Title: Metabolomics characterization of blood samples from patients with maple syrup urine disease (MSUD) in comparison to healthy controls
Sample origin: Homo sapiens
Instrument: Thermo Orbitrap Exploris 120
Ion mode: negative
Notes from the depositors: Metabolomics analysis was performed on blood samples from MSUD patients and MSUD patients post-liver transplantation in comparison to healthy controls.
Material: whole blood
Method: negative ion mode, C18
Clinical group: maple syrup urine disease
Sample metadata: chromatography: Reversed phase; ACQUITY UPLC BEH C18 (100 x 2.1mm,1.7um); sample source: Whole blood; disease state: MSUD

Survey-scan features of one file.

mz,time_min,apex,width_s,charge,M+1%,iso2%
185.0431,0.57,1.7e5,3,-,-,-
388.8563,0.57,1.7e5,4,-,-,-
376.8403,0.57,1.4e5,3,-,-,-
299.1363,0.57,1.4e5,4,-,-,-
112.8972,0.57,1.4e5,4,-,-,-
428.8752,0.57,1.4e5,4,-,-,-
182.8345,0.57,1.3e5,4,-,-,-
396.9270,0.57,1.3e5,3,-,-,-
300.7489,0.57,1.3e5,4,-,-,-
402.8330,0.57,1.2e5,4,-,-,-
492.9067,0.57,1.2e5,4,-,-,-
445.9129,0.57,1.0e5,4,-,-,-
242.9233,0.57,9.9e4,1,-,-,-
462.7889,0.57,9.1e4,2,-,-,-
357.1404,0.57,8.6e4,3,-,-,-
422.9696,0.57,8.1e4,3,-,-,-
170.0435,0.57,7.9e4,5,-,-,-
568.8368,0.57,7.7e4,2,-,-,-
241.0929,0.57,7.6e4,2,-,-,-
186.0384,0.57,7.0e4,4,-,-,-
304.9062,0.57,6.1e4,2,-,-,-
187.0419,0.58,7.3e5,5,-,-,-
162.9570,0.58,3.3e5,4,-,-,-
410.9035,0.58,3.1e5,4,-,-,-
78.9590,0.58,2.1e5,3,-,-,-
178.9727,0.58,2.0e5,5,-,-,-
148.9801,0.58,1.7e5,4,-,-,-
318.7202,0.58,1.7e5,4,-,-,-
154.9283,0.58,1.4e5,4,-,-,-
324.8900,0.58,1.4e5,4,-,-,-
372.8823,0.58,1.3e5,4,-,-,-
172.9858,0.58,1.2e5,5,-,-,-
380.9140,0.58,1.2e5,5,-,-,-
295.0843,0.58,1.0e5,6,-,-,-
392.9375,0.58,1.0e5,6,-,-,-
362.8146,0.58,9.5e4,4,-,-,-
334.6942,0.58,8.9e4,4,-,-,-
316.8824,0.58,8.6e4,4,-,-,-
243.0389,0.58,8.3e4,5,-,-,-
378.8378,0.58,8.1e4,2,-,-,-
287.0522,0.58,7.0e4,3,-,-,-
104.0353,0.58,4.5e5,5,-,-,-
115.9207,0.58,2.6e5,6,-,-,-
459.8896,0.58,2.5e5,4,-,-,-
217.0366,0.58,2.3e5,4,-,-,-
294.1559,0.58,2.2e5,2,-,-,-
174.0020,0.58,2.0e5,4,-,-,-
443.9154,0.58,1.9e5,4,-,-,-
230.9234,0.58,1.9e5,5,-,-,-
258.7643,0.58,1.6e5,4,-,-,-
332.6970,0.58,1.6e5,4,-,-,-
370.8848,0.58,1.4e5,3,-,-,-
351.1773,0.58,1.4e5,3,-,-,-
467.9602,0.58,1.3e5,4,-,-,-
348.9982,0.58,1.2e5,3,-,-,-
134.0472,0.58,1.2e5,3,-,-,-
240.7932,0.58,1.1e5,4,-,-,-
198.9755,0.58,1.1e5,5,-,-,-
218.9945,0.58,1.0e5,5,-,-,-
346.0305,0.58,8.5e4,3,-,-,-
444.9516,0.58,8.1e4,3,-,-,-
450.8772,0.58,8.0e4,3,-,-,-
305.0232,0.59,2.6e5,5,-,-,-
96.9221,0.59,2.4e5,4,-,-,-
186.0456,0.59,1.9e5,6,-,-,-
404.9585,0.59,1.8e5,4,-,-,-
159.9924,0.59,1.0e5,6,-,-,-
270.9159,0.59,9.6e4,4,-,-,-
206.0105,0.59,9.0e4,4,-,-,-
282.9370,0.59,8.9e4,5,-,-,-
346.8404,0.59,7.4e4,2,-,-,-
369.9830,0.59,4.2e5,5,-,-,-
272.9082,0.59,1.4e5,4,-,-,-
215.0397,0.59,1.0e5,3,-,-,-
172.0018,0.59,7.2e4,5,-,-,-
147.9588,0.60,2.0e5,27,-,-,-
408.0445,0.60,1.3e5,3,-,-,-
191.0561,0.60,1.2e5,6,-,-,-
424.0184,0.60,1.1e5,2,-,-,-
399.9739,0.60,8.6e4,2,-,-,-
310.9344,0.60,6.8e4,6,-,-,-
291.0722,0.60,5.4e4,3,-,-,-
198.0747,0.60,6.7e5,1,-,-,-
230.0624,0.60,2.6e5,3,-,-,-
373.2093,0.60,2.0e5,3,-,-,-
187.0976,0.60,1.6e5,2,-,-,-
242.0518,0.60,1.5e5,5,-,-,-
326.0415,0.60,1.5e5,4,-,-,-
368.8931,0.60,1.2e5,6,-,-,-
202.9874,0.60,9.9e4,4,-,-,-
283.1640,0.60,9.5e4,2,-,-,-
216.0467,0.60,8.7e4,4,-,-,-
466.8702,0.60,7.2e4,3,-,-,-
243.9681,0.60,5.8e4,2,-,-,-
328.8748,0.60,5.3e4,3,-,-,-
190.0430,0.60,2.5e5,3,-,-,-
156.9868,0.60,1.7e5,5,-,-,-
294.0936,0.60,1.3e5,3,-,-,-
294.9603,0.60,1.3e5,6,-,-,-
272.0991,0.60,1.0e5,3,-,-,-
